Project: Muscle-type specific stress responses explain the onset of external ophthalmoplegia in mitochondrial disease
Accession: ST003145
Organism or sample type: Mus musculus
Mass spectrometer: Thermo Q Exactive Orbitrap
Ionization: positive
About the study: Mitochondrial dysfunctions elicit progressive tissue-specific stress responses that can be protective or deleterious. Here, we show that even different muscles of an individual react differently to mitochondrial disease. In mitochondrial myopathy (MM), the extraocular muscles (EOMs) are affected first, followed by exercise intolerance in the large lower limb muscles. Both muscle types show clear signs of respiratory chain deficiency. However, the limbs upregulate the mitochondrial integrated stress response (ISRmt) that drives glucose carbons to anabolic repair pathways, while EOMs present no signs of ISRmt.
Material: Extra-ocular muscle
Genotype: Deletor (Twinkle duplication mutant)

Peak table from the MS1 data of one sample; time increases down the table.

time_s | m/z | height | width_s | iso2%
552 | 126.103 | 1.0e5 | 12 | -
552 | 293.063 | 9.3e4 | 8 | -
553 | 203.139 | 3.5e5 | 12 | -
553 | 215.139 | 2.7e5 | 12 | -
553 | 176.128 | 2.3e5 | 16 | -
553 | 171.090 | 2.1e5 | 12 | -
553 | 116.094 | 2.0e5 | 12 | -
553 | 290.160 | 1.8e5 | 18 | -
553 | 116.119 | 1.6e5 | 22 | -
553 | 277.089 | 1.4e5 | 13 | -
553 | 116.097 | 1.3e5 | 21 | -
553 | 148.060 | 1.3e5 | 19 | -
553 | 237.054 | 1.1e5 | 12 | -
553 | 284.197 | 1.0e5 | 15 | -
553 | 116.122 | 9.9e4 | 12 | -
553 | 153.066 | 9.0e4 | 12 | -
554 | 60.058 | 2.9e5 | 26 | -
554 | 117.113 | 1.8e5 | 21 | -
554 | 213.054 | 1.0e5 | 13 | -
555 | 240.109 | 3.3e5 | 15 | -
555 | 236.070 | 1.0e5 | 17 | -
557 | 272.134 | 1.2e5 | 12 | -
557 | 244.112 | 9.8e4 | 18 | -
558 | 116.036 | 2.6e5 | 7 | -
558 | 588.110 | 2.5e5 | 9 | -
558 | 152.071 | 1.9e5 | 17 | -
558 | 338.075 | 1.0e5 | 9 | -
559 | 116.066 | 1.5e6 | 6 | -
559 | 254.080 | 2.3e5 | 19 | -
559 | 274.201 | 1.7e5 | 16 | -
559 | 204.098 | 1.4e5 | 14 | -
560 | 285.083 | 3.3e5 | 13 | -
560 | 177.098 | 2.7e5 | 12 | -
560 | 131.081 | 2.5e5 | 14 | -
560 | 113.107 | 2.2e5 | 29 | -
560 | 323.038 | 1.4e5 | 9 | -
560 | 115.123 | 1.3e5 | 29 | -
560 | 99.092 | 1.2e5 | 7 | -
560 | 68.050 | 9.0e4 | 13 | -
560 | 152.128 | 9.0e4 | 9 | -
561 | 116.074 | 2.2e6 | 8 | -
561 | 69.045 | 1.6e6 | 5 | -
561 | 61.040 | 1.5e6 | 29 | -
561 | 132.077 | 1.4e6 | 5 | -
561 | 269.088 | 1.2e6 | 5 | -
561 | 137.081 | 7.1e5 | 5 | -
561 | 75.100 | 5.5e5 | 58 | -
561 | 138.055 | 4.6e5 | 6 | -
561 | 384.151 | 4.0e5 | 5 | -
561 | 400.146 | 3.7e5 | 10 | -
561 | 354.202 | 2.8e5 | 15 | -
561 | 101.060 | 2.2e5 | 12 | -
561 | 90.091 | 2.1e5 | 65 | -
561 | 89.071 | 1.8e5 | 89 | -
561 | 126.022 | 1.4e5 | 27 | -
561 | 111.092 | 1.3e5 | 20 | -
561 | 156.102 | 1.1e5 | 22 | -
561 | 64.016 | 9.2e4 | 68 | -
561 | 82.065 | 8.4e4 | 31 | -
562 | 231.134 | 2.0e6 | 10 | -
562 | 116.064 | 5.2e5 | 14 | -
562 | 116.083 | 4.1e5 | 6 | -
562 | 116.059 | 3.9e5 | 8 | -
562 | 298.106 | 1.9e5 | 9 | -
564 | 116.075 | 2.1e6 | 12 | -
564 | 198.089 | 1.5e6 | 14 | -
564 | 157.097 | 7.8e5 | 14 | -
564 | 116.077 | 6.6e5 | 8 | -
564 | 116.037 | 6.1e5 | 13 | -
564 | 116.084 | 4.8e5 | 6 | -
564 | 116.080 | 3.2e5 | 12 | -
564 | 116.062 | 3.1e5 | 14 | -
564 | 298.097 | 8.1e4 | 23 | -
565 | 116.058 | 3.2e5 | 9 | -
565 | 309.148 | 2.9e5 | 13 | -
565 | 71.062 | 1.1e5 | 12 | -
566 | 231.170 | 8.4e5 | 12 | -
566 | 183.043 | 7.7e5 | 15 | -
566 | 194.118 | 6.7e5 | 78 | -
566 | 208.064 | 3.5e5 | 13 | -
566 | 153.041 | 3.3e5 | 21 | -
566 | 202.082 | 3.1e5 | 12 | -
566 | 116.085 | 2.5e5 | 6 | -
566 | 270.148 | 2.0e5 | 19 | -
566 | 117.066 | 1.6e5 | 16 | -
566 | 309.227 | 1.3e5 | 50 | -
566 | 145.097 | 1.1e5 | 19 | -
566 | 132.066 | 9.8e4 | 16 | -
566 | 136.014 | 9.0e4 | 9 | -
566 | 173.081 | 8.7e4 | 12 | -
566 | 116.049 | 8.5e4 | 8 | -
567 | 192.175 | 9.2e4 | 7 | -
567 | 172.133 | 9.1e4 | 23 | -
568 | 116.076 | 9.7e5 | 16 | -
568 | 399.162 | 4.6e5 | 11 | -
568 | 247.129 | 1.6e5 | 12 | -
568 | 388.342 | 9.9e4 | 9 | -
569 | 322.055 | 9.3e5 | 11 | -
569 | 306.081 | 3.6e5 | 12 | -
569 | 135.030 | 3.1e5 | 12 | -
569 | 222.149 | 1.8e5 | 14 | -
569 | 465.173 | 1.1e5 | 6 | -
569 | 219.123 | 1.0e5 | 12 | -
571 | 143.082 | 1.5e6 | 5 | -
571 | 102.091 | 1.4e6 | 33 | -
571 | 190.144 | 1.0e6 | 9 | -
571 | 116.078 | 4.2e5 | 16 | -
571 | 222.112 | 3.9e5 | 68 | -
571 | 306.048 | 2.4e5 | 12 | -
571 | 212.106 | 1.7e5 | 6 | -
571 | 150.077 | 1.6e5 | 8 | -
571 | 371.315 | 1.5e5 | 14 | -
571 | 91.054 | 1.3e5 | 8 | -
571 | 180.160 | 1.1e5 | 6 | -
571 | 174.113 | 9.5e4 | 7 | -
571 | 213.123 | 8.8e4 | 9 | -
572 | 186.185 | 4.4e5 | 17 | -
572 | 270.120 | 3.3e5 | 15 | -
572 | 119.049 | 2.8e5 | 10 | -
572 | 212.084 | 2.7e5 | 15 | -
572 | 297.145 | 1.8e5 | 9 | -
572 | 223.108 | 1.6e5 | 8 | -
572 | 254.139 | 1.4e5 | 41 | -
572 | 175.097 | 1.3e5 | 8 | -
572 | 153.054 | 1.2e5 | 8 | -
572 | 115.070 | 1.2e5 | 11 | -
572 | 285.096 | 1.0e5 | 9 | -
573 | 282.120 | 1.9e6 | 12 | -
573 | 123.044 | 6.8e5 | 10 | -
573 | 275.135 | 6.1e5 | 12 | -
573 | 153.060 | 3.4e5 | 13 | -
573 | 230.152 | 3.0e5 | 11 | -
573 | 228.196 | 2.8e5 | 19 | -
573 | 163.071 | 1.9e5 | 9 | -
573 | 363.155 | 1.6e5 | 7 | -
573 | 418.156 | 1.5e5 | 14 | -
573 | 142.123 | 1.3e5 | 39 | -
573 | 380.110 | 1.2e5 | 5 | -
574 | 147.044 | 8.1e5 | 12 | -
574 | 149.027 | 4.6e5 | 8 | -
574 | 240.108 | 3.8e5 | 9 | -
574 | 204.098 | 1.7e5 | 9 | -
574 | 239.128 | 9.3e4 | 6 | -
574 | 102.055 | 9.2e4 | 8 | -
575 | 214.099 | 2.9e5 | 23 | -
575 | 183.078 | 2.0e5 | 8 | -
575 | 56.013 | 1.4e5 | 17 | -
576 | 199.037 | 1.0e6 | 10 | -
576 | 144.066 | 4.2e5 | 12 | -
576 | 315.158 | 1.8e5 | 9 | -
578 | 234.108 | 4.7e5 | 9 | -
578 | 162.076 | 4.2e5 | 19 | -
578 | 715.062 | 3.9e5 | 5 | -
578 | 276.144 | 3.9e5 | 8 | -
579 | 179.041 | 5.7e5 | 12 | -
580 | 58.064 | 7.0e5 | 13 | -
580 | 139.123 | 3.4e5 | 7 | -
581 | 177.043 | 5.8e5 | 10 | -
581 | 119.083 | 2.7e5 | 7 | -
582 | 160.122 | 2.0e6 | 9 | -
582 | 160.123 | 1.5e6 | 15 | -
582 | 59.061 | 1.2e6 | 8 | -
582 | 103.039 | 6.9e5 | 3 | -
583 | 161.893 | 9.2e5 | 14 | -
583 | 101.060 | 6.1e5 | 14 | -
585 | 162.126 | 1.7e6 | 13 | -
586 | 162.123 | 2.2e6 | 12 | -
586 | 55.054 | 1.4e6 | 9 | -
586 | 162.332 | 8.5e5 | 14 | -
586 | 85.028 | 6.1e5 | 10 | -
586 | 59.049 | 5.7e5 | 10 | -
586 | 264.133 | 5.1e5 | 17 | -
587 | 162.056 | 1.8e6 | 6 | -
587 | 193.082 | 9.6e5 | 9 | -
587 | 59.072 | 5.6e5 | 10 | -
587 | 143.995 | 4.6e5 | 9 | -
588 | 160.078 | 1.3e6 | 12 | -
588 | 123.989 | 5.0e5 | 7 | -
588 | 159.918 | 4.6e5 | 14 | -
589 | 163.133 | 4.6e5 | 55 | -
589 | 136.062 | 4.5e5 | 9 | -
589 | 228.196 | 3.6e5 | 29 | -
589 | 56.050 | 3.4e5 | 8 | -
590 | 171.149 | 6.0e5 | 20 | -
590 | 220.082 | 5.7e5 | 15 | -
590 | 193.143 | 4.3e5 | 19 | -
590 | 217.107 | 4.1e5 | 15 | -
592 | 146.081 | 4.1e5 | 10 | -
592 | 160.103 | 3.7e5 | 7 | -
593 | 596.216 | 1.1e6 | 10 | -
593 | 291.191 | 8.4e5 | 8 | -
593 | 225.131 | 7.9e5 | 49 | -
593 | 144.102 | 6.5e5 | 7 | -
593 | 229.118 | 5.9e5 | 28 | -
593 | 274.187 | 5.7e5 | 13 | -
593 | 407.205 | 3.4e5 | 7 | -
594 | 123.040 | 6.4e5 | 36 | -
594 | 133.061 | 5.6e5 | 12 | -
594 | 60.064 | 4.2e5 | 28 | -
594 | 238.092 | 2.0e5 | 8 | -
594 | 205.144 | 1.9e5 | 38 | -
594 | 63.787 | 1.3e5 | 6 | -
595 | 122.081 | 8.6e5 | 14 | -
595 | 338.342 | 2.3e5 | 9 | -
595 | 147.076 | 1.7e5 | 16 | -
596 | 82.053 | 1.2e6 | 80 | -
596 | 86.060 | 8.2e5 | 24 | -
596 | 97.991 | 3.9e5 | 23 | -
596 | 173.173 | 2.5e5 | 15 | -
596 | 120.091 | 2.0e5 | 37 | -
596 | 115.123 | 1.9e5 | 14 | -
596 | 89.071 | 1.9e5 | 20 | -
596 | 214.180 | 1.5e5 | 8 | -
596 | 119.083 | 1.4e5 | 33 | -
596 | 99.080 | 1.3e5 | 7 | -
597 | 349.117 | 1.5e6 | 20 | -
597 | 190.107 | 1.1e6 | 47 | -
597 | 348.070 | 9.0e5 | 16 | -
597 | 544.084 | 7.2e5 | 12 | -
597 | 315.158 | 5.2e5 | 21 | -
597 | 151.096 | 3.3e5 | 44 | -
597 | 534.204 | 2.0e5 | 9 | -
597 | 192.050 | 1.7e5 | 5 | -
597 | 216.123 | 1.3e5 | 6 | -
597 | 102.128 | 1.3e5 | 7 | -
597 | 239.149 | 1.1e5 | 29 | -
597 | 88.039 | 1.1e5 | 8 | -
597 | 152.071 | 9.8e4 | 30 | -
597 | 247.129 | 8.1e4 | 7 | -
598 | 106.086 | 3.9e5 | 14 | -
598 | 164.067 | 3.4e5 | 35 | -
598 | 257.153 | 2.9e5 | 26 | -
598 | 284.197 | 2.7e5 | 14 | -
598 | 118.081 | 2.4e5 | 7 | -
598 | 60.045 | 1.8e5 | 43 | -
598 | 330.058 | 1.8e5 | 9 | -
598 | 128.071 | 1.7e5 | 10 | -
598 | 160.189 | 1.3e5 | 5 | -
598 | 395.166 | 1.2e5 | 5 | -
598 | 276.155 | 1.2e5 | 7 | -
598 | 171.102 | 9.4e4 | 29 | -
600 | 220.191 | 2.1e6 | 24 | -
600 | 469.096 | 2.2e5 | 8 | -
600 | 231.098 | 1.8e5 | 24 | -
600 | 359.088 | 1.5e5 | 5 | -
600 | 64.016 | 1.1e5 | 24 | -
601 | 274.092 | 1.4e6 | 11 | -
601 | 292.103 | 7.9e5 | 9 | -
601 | 194.118 | 5.8e5 | 50 | -
601 | 332.095 | 3.0e5 | 8 | -
601 | 156.102 | 2.7e5 | 9 | -
601 | 261.119 | 2.6e5 | 8 | -
601 | 256.202 | 1.9e5 | 13 | -
601 | 413.176 | 1.8e5 | 7 | -
601 | 55.055 | 1.8e5 | 8 | -
601 | 476.198 | 1.6e5 | 9 | -
601 | 314.084 | 1.3e5 | 7 | -
601 | 358.170 | 1.3e5 | 7 | -
601 | 389.214 | 9.5e4 | 9 | -
601 | 256.082 | 8.3e4 | 8 | -
601 | 513.128 | 8.2e4 | 17 | -
601 | 99.092 | 8.1e4 | 28 | -
602 | 167.048 | 1.1e6 | 13 | -
602 | 203.139 | 4.0e5 | 13 | -
602 | 105.074 | 3.8e5 | 28 | -
602 | 255.107 | 1.4e5 | 14 | -
602 | 168.077 | 1.2e5 | 8 | -
602 | 298.097 | 9.1e4 | 6 | -
602 | 89.060 | 8.2e4 | 27 | -
602 | 89.035 | 8.0e4 | 11 | -
603 | 310.113 | 1.8e6 | 13 | -
603 | 139.018 | 7.3e5 | 44 | -
603 | 113.107 | 4.1e5 | 33 | -
603 | 176.092 | 3.4e5 | 9 | -
603 | 87.044 | 2.0e5 | 20 | -
603 | 162.140 | 1.0e5 | 9 | -
603 | 196.061 | 9.7e4 | 7 | -
603 | 143.107 | 8.6e4 | 29 | -
604 | 351.158 | 4.6e5 | 12 | -
604 | 290.134 | 4.6e5 | 11 | -
604 | 178.107 | 2.8e5 | 23 | -
604 | 320.091 | 2.0e5 | 11 | -
604 | 240.142 | 1.8e5 | 34 | -
604 | 277.089 | 1.3e5 | 9 | -
604 | 218.139 | 1.3e5 | 29 | -
604 | 150.058 | 1.1e5 | 13 | -
604 | 188.128 | 1.1e5 | 29 | -
604 | 131.081 | 1.0e5 | 7 | -
604 | 185.117 | 9.4e4 | 25 | -
604 | 133.032 | 9.1e4 | 14 | -
604 | 359.103 | 9.0e4 | 26 | -
604 | 441.137 | 9.0e4 | 8 | -
605 | 250.051 | 5.6e5 | 23 | -
605 | 550.235 | 3.3e5 | 9 | -
605 | 205.068 | 2.0e5 | 19 | -
605 | 293.063 | 1.6e5 | 12 | -
605 | 419.315 | 1.3e5 | 34 | -
605 | 380.112 | 1.2e5 | 14 | -
605 | 453.137 | 1.1e5 | 5 | -
605 | 60.058 | 9.6e4 | 15 | -
607 | 102.055 | 5.3e5 | 5 | -
607 | 301.068 | 3.1e5 | 9 | -
607 | 290.182 | 2.1e5 | 8 | -
607 | 272.134 | 1.8e5 | 19 | -
607 | 205.107 | 1.4e5 | 16 | -
607 | 283.058 | 9.0e4 | 11 | -
608 | 453.221 | 4.0e5 | 13 | -
608 | 389.104 | 2.9e5 | 12 | -
608 | 187.096 | 1.4e5 | 26 | -
608 | 163.082 | 1.3e5 | 15 | -
608 | 331.209 | 1.1e5 | 12 | -
608 | 184.181 | 1.1e5 | 30 | -
609 | 159.051 | 1.2e5 | 18 | -
609 | 128.057 | 1.1e5 | 12 | -
609 | 241.100 | 9.0e4 | 12 | -
610 | 541.190 | 2.4e5 | 9 | -
610 | 241.232 | 1.8e5 | 12 | -
610 | 256.165 | 1.7e5 | 34 | -
611 | 285.119 | 2.1e6 | 12 | -
611 | 452.217 | 1.8e6 | 13 | -
611 | 481.252 | 1.1e6 | 8 | -
611 | 279.085 | 3.5e5 | 12 | -
611 | 256.093 | 3.4e5 | 12 | -
611 | 96.068 | 2.8e5 | 11 | -
611 | 60.281 | 2.1e5 | 9 | -
611 | 95.060 | 2.1e5 | 14 | -
611 | 183.086 | 1.9e5 | 9 | -
611 | 109.076 | 1.5e5 | 8 | -
611 | 194.092 | 1.2e5 | 9 | -
612 | 263.111 | 5.3e5 | 12 | -
612 | 168.113 | 4.5e5 | 14 | -
612 | 224.103 | 3.9e5 | 13 | -
612 | 189.087 | 2.9e5 | 13 | -
612 | 132.066 | 2.7e5 | 16 | -
612 | 153.066 | 2.6e5 | 14 | -
612 | 234.134 | 2.2e5 | 42 | -
612 | 121.570 | 2.1e5 | 12 | -
612 | 171.065 | 1.9e5 | 9 | -
612 | 384.150 | 1.1e5 | 20 | -
612 | 126.103 | 1.0e5 | 13 | -
612 | 118.092 | 8.8e4 | 14 | -
614 | 197.140 | 1.1e6 | 13 | -
614 | 134.081 | 8.9e5 | 15 | -
614 | 172.116 | 3.0e5 | 36 | -
614 | 206.102 | 1.8e5 | 14 | -
614 | 180.113 | 1.7e5 | 15 | -
614 | 189.076 | 1.4e5 | 10 | -
614 | 254.139 | 1.1e5 | 28 | -
614 | 158.097 | 1.1e5 | 21 | -
614 | 166.097 | 1.0e5 | 10 | -
614 | 454.212 | 9.7e4 | 15 | -
614 | 142.123 | 9.5e4 | 19 | -
614 | 171.138 | 8.7e4 | 20 | -
614 | 139.050 | 8.6e4 | 13 | -
614 | 141.113 | 8.5e4 | 27 | -
614 | 144.138 | 8.4e4 | 26 | -
614 | 244.191 | 8.1e4 | 13 | -
615 | 147.113 | 1.1e5 | 18 | -
616 | 120.061 | 3.5e5 | 7 | -
616 | 204.098 | 3.3e5 | 21 | -
616 | 117.066 | 2.9e5 | 13 | -
616 | 423.731 | 1.9e5 | 14 | -
616 | 84.044 | 1.4e5 | 6 | -
616 | 432.144 | 1.3e5 | 11 | -
616 | 203.223 | 1.3e5 | 12 | -
616 | 166.046 | 9.7e4 | 15 | -
616 | 62.060 | 9.0e4 | 28 | -
617 | 166.086 | 4.9e5 | 27 | -
617 | 188.103 | 4.4e5 | 13 | -
617 | 366.144 | 2.7e5 | 9 | -
617 | 198.097 | 2.1e5 | 14 | -
617 | 163.071 | 2.0e5 | 11 | -
617 | 469.096 | 1.0e5 | 7 | -
617 | 219.027 | 9.5e4 | 6 | -
617 | 176.139 | 9.4e4 | 18 | -
618 | 205.118 | 6.2e5 | 11 | -
618 | 56.050 | 5.1e5 | 11 | -
618 | 388.230 | 4.3e5 | 9 | -
618 | 159.076 | 3.2e5 | 9 | -
618 | 187.108 | 2.6e5 | 12 | -
618 | 219.109 | 1.7e5 | 11 | -
618 | 174.076 | 1.7e5 | 9 | -
618 | 230.079 | 1.6e5 | 9 | -
618 | 589.798 | 1.4e5 | 14 | -
618 | 260.161 | 1.2e5 | 14 | -
619 | 191.103 | 1.3e6 | 12 | -
619 | 246.181 | 3.6e5 | 9 | -
619 | 213.094 | 2.1e5 | 37 | -
619 | 487.279 | 1.8e5 | 9 | -
619 | 358.197 | 1.1e5 | 11 | -
619 | 169.122 | 8.2e4 | 12 | -
621 | 106.086 | 3.6e5 | 31 | -
621 | 331.153 | 2.7e5 | 14 | -
621 | 239.124 | 2.0e5 | 9 | -
621 | 168.069 | 1.8e5 | 26 | -
621 | 274.187 | 1.7e5 | 13 | -
621 | 298.097 | 1.4e5 | 12 | -
621 | 125.071 | 1.3e5 | 15 | -
621 | 445.251 | 1.1e5 | 8 | -
621 | 387.036 | 1.1e5 | 7 | -
